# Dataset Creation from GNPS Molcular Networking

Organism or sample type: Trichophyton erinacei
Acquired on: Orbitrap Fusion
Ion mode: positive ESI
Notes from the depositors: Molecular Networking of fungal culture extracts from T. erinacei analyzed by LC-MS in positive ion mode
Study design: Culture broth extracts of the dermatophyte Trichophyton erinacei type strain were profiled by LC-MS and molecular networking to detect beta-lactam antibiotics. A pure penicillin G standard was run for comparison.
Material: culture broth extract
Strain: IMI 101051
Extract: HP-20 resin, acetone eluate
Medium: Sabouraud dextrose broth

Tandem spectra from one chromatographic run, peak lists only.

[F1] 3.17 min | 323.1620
- (180.1180 13)
- (192.0731 4)
- (208.1191 100)
- (209.1191 16)
- (210.1100 6)
- (224.2250 6)
- (225.9490 11)
- (234.0970 13)
- (252.1381 6)
- (254.0811 5)
- (276.0131 3)
- (277.2271 5)
- (278.2341 11)
- (280.0520 5)
- (281.1350 4)
- (288.0571 3)
- (293.0881 5)
- (295.1721 19)
- (296.1201 8)
- (305.0280 20)
- (306.1351 31)
- (306.9980 6)

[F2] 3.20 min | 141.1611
- (69.9991 68)
- (96.0441 97)
- (98.0311 5)
- (113.1261 100)
- (114.1430 4)
- (124.0520 6)

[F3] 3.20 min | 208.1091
- (80.9320 8)
- (109.0201 36)
- (110.0271 33)
- (112.0770 27)
- (124.0611 54)
- (125.9901 5)
- (140.0691 15)
- (152.0681 22)
- (162.0851 13)
- (164.0381 100)
- (165.0311 9)
- (180.1551 29)
- (190.1020 15)
- (191.0580 4)

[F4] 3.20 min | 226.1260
- (97.0341 15)
- (100.1091 39)
- (112.0871 67)
- (113.0631 5)
- (127.1091 4)
- (136.0631 54)
- (137.0451 5)
- (141.0751 11)
- (162.0811 14)
- (164.1381 4)
- (169.0511 8)
- (178.0811 28)
- (179.0161 10)
- (180.1490 4)
- (183.0781 8)
- (190.0160 12)
- (196.1291 72)
- (197.1471 49)
- (198.1100 11)
- (199.0610 6)
- (208.1231 100)
- (209.1221 12)

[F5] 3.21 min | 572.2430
- (237.0901 29)
- (327.1411 19)
- (356.1660 56)
- (357.2991 25)
- (384.1690 84)
- (385.2050 35)
- (433.1380 20)
- (488.2440 28)
- (496.3371 18)
- (505.2551 38)
- (506.2671 28)
- (515.3931 26)
- (518.1420 18)
- (524.2430 19)
- (527.2200 19)
- (535.2321 95)
- (536.1951 48)
- (553.2410 97)
- (554.2451 96)
- (555.1721 100)
- (556.2530 28)
- (562.9031 36)

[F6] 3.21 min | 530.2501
- (167.1000 23)
- (189.0810 37)
- (195.0410 33)
- (217.1260 50)
- (218.1610 5)
- (245.1830 51)
- (246.0561 21)
- (314.1371 60)
- (315.1320 8)
- (342.1411 72)
- (343.1951 7)
- (380.1980 5)
- (433.1411 100)
- (434.2000 31)
- (455.2111 8)
- (461.3850 9)
- (472.1261 7)
- (511.1870 9)
- (512.1871 15)
- (513.1400 8)
- (521.0970 15)
- (522.1720 9)

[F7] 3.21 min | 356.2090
- (120.0570 7)
- (137.0771 5)
- (152.1110 7)
- (155.0661 10)
- (156.0221 6)
- (180.0351 42)
- (209.1571 52)
- (210.2051 7)
- (217.2031 17)
- (219.0961 5)
- (220.1171 14)
- (237.1671 100)
- (237.9401 5)
- (271.1940 10)
- (298.0280 8)
- (299.1720 75)
- (300.1971 16)
- (313.2530 9)
- (328.2681 11)
- (338.1230 13)
- (339.2391 18)
- (340.1431 5)

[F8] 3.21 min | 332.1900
- (168.1641 7)
- (206.9891 8)
- (235.0450 9)
- (252.1021 13)
- (259.1190 9)
- (260.1190 8)
- (267.0331 14)
- (272.2411 7)
- (273.0670 10)
- (284.0051 14)
- (285.0480 10)
- (286.0810 17)
- (287.1601 22)
- (288.1771 62)
- (289.0840 12)
- (302.1311 9)
- (303.0991 13)
- (304.0651 77)
- (305.1190 40)
- (314.1441 100)
- (315.1190 83)
- (316.1220 9)

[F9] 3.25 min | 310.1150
- (120.1151 8)
- (132.1021 4)
- (166.0991 22)
- (178.0581 8)
- (264.1091 24)
- (282.1490 14)
- (292.1200 100)
- (293.1151 7)

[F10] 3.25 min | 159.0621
- (55.9860 11)
- (57.9651 19)
- (76.0941 9)
- (84.0101 100)
- (141.1320 7)

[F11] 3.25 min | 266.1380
- (105.0791 21)
- (122.1171 5)
- (134.0841 32)
- (146.1011 7)
- (164.0931 3)
- (188.1521 4)
- (248.0760 100)
- (249.0840 16)

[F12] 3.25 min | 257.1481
- (110.0541 32)
- (175.2131 5)
- (212.0871 100)
- (213.0451 5)
- (213.9311 4)
- (240.2031 37)
- (241.0390 4)
